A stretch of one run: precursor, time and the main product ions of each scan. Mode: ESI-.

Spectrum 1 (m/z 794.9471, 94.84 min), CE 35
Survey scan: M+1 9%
464.2051	6
730.9772	100
748.4785	37
776.3598	9

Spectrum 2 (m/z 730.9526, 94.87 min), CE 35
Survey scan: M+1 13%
219.0384	27
269.0184	35
280.9500	55
282.2898	13
331.0679	29
380.9504	63
416.1697	15
452.3929	16
465.2664	14
475.3589	23
491.2026	13
531.0713	25
545.9630	15
581.0782	15
585.1516	13
614.8591	22
617.9883	16
630.6918	15
646.2081	15
656.3381	26
661.1998	14
668.3914	40
671.9968	16
710.7205	15
712.3282	100
713.0144	17
713.6937	20
715.5101	28

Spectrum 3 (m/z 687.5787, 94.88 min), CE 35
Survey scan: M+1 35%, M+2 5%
581.1244	5
642.6552	100
669.1810	4
670.5074	5
671.1826	6

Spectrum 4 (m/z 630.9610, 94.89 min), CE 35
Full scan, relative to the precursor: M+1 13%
197.0261	12
198.0887	11
219.0050	11
269.1089	12
281.0838	27
284.2816	6
301.2751	13
330.9899	28
355.0441	5
357.3877	5
381.1577	21
401.2322	10
460.4739	8
480.9597	7
493.3138	13
513.2580	9
522.1565	9
570.1312	6
573.3790	25
583.9901	30
584.7462	20
585.7193	27
586.6227	20
591.1688	6
602.2103	8
603.0854	10
612.4763	100
613.3433	49

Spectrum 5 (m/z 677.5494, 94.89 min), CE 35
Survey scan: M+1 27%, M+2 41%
211.2641	5
295.3636	5
376.9274	5
395.2892	5
471.0692	5
473.2516	5
493.9605	6
507.6072	20
519.2101	9
549.3051	9
563.1520	7
572.0690	5
576.7674	8
583.6008	5
585.7141	7
591.4796	11
593.1765	10
605.2943	6
615.6695	34
617.7906	7
631.4702	14
632.9571	6
633.6791	25
635.8323	7
641.5734	15
654.3818	14
657.0410	23
659.7235	100

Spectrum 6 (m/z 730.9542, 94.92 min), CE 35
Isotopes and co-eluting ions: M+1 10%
269.1967	18
281.2004	34
319.3792	17
331.2161	25
374.2452	26
381.0555	100
431.2471	31
455.9216	16
481.2946	15
505.3961	15
518.2253	36
531.1914	17
572.4238	21
628.8123	17
648.2342	15
658.4897	13
662.2354	47
663.1807	69
670.1800	46
677.7134	13
684.4714	67
686.3307	40
708.7325	32
710.0749	18
712.6638	83
713.6160	18
714.7527	16
715.8332	53

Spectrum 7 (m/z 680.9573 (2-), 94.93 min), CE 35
281.0577	47
331.1447	15
381.0223	15
417.0739	13
419.0966	11
427.9731	11
429.2361	13
453.4346	10
511.7577	13
521.4542	16
522.6842	12
576.5361	11
596.5656	13
603.2097	10
610.8057	15
618.4688	10
619.7215	11
621.6339	13
626.2739	10
634.5914	13
636.3397	14
637.1658	26
643.3987	20
644.2846	30
646.0549	26
652.9786	17
662.3741	100
663.2873	18

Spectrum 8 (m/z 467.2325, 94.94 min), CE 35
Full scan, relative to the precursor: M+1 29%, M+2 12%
423.4314	6
449.2766	100
450.2504	21

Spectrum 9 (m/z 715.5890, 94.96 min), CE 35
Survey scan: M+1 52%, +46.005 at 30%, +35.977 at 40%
461.4338	50
669.4276	10
697.4838	5
699.6673	100

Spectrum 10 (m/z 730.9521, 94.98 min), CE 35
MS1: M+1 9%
255.1249	16
270.0847	21
281.0491	69
330.9597	37
380.8824	48
418.8431	24
430.9713	64
476.2877	27
481.1589	53
525.5487	13
526.2759	17
565.2922	22
639.3513	23
643.8243	19
649.7920	14
651.6713	15
656.3737	24
659.0737	19
667.4106	13
671.7867	22
684.9839	50
686.2470	14
686.9389	15
694.2297	19
710.9910	14
712.6793	100
713.2971	26
721.0670	16

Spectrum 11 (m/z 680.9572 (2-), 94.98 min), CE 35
218.9280	20
251.3724	12
281.0820	14
318.0735	13
331.1456	15
381.0601	23
455.0334	12
479.4407	13
480.9395	35
497.2034	22
508.6649	14
552.9047	10
576.2669	27
601.6513	19
612.1830	26
615.3428	10
618.7632	13
621.6432	40
622.5990	16
624.7401	14
634.1832	23
634.8701	10
636.5159	42
641.2966	15
660.9844	21
662.6489	100
663.8361	19
665.3328	15

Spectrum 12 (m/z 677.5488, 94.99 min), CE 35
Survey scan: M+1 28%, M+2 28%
239.2715	6
252.8898	6
379.3222	9
441.3136	8
487.2798	15
493.3948	6
497.1148	5
530.2427	6
589.2830	6
593.3310	7
597.7711	10
605.7695	17
611.4512	6
613.1615	13
615.5099	17
617.4206	6
619.5940	12
623.5826	7
631.4551	18
632.8564	7
633.5703	29
639.1099	7
641.2773	35
642.1113	6
645.5457	10
655.2333	9
658.6010	12
659.6174	100

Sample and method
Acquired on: LTQ-FT (Thermo Fisher Scientific)
This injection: blank or medium control
Data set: LC-MS analysis of parsley
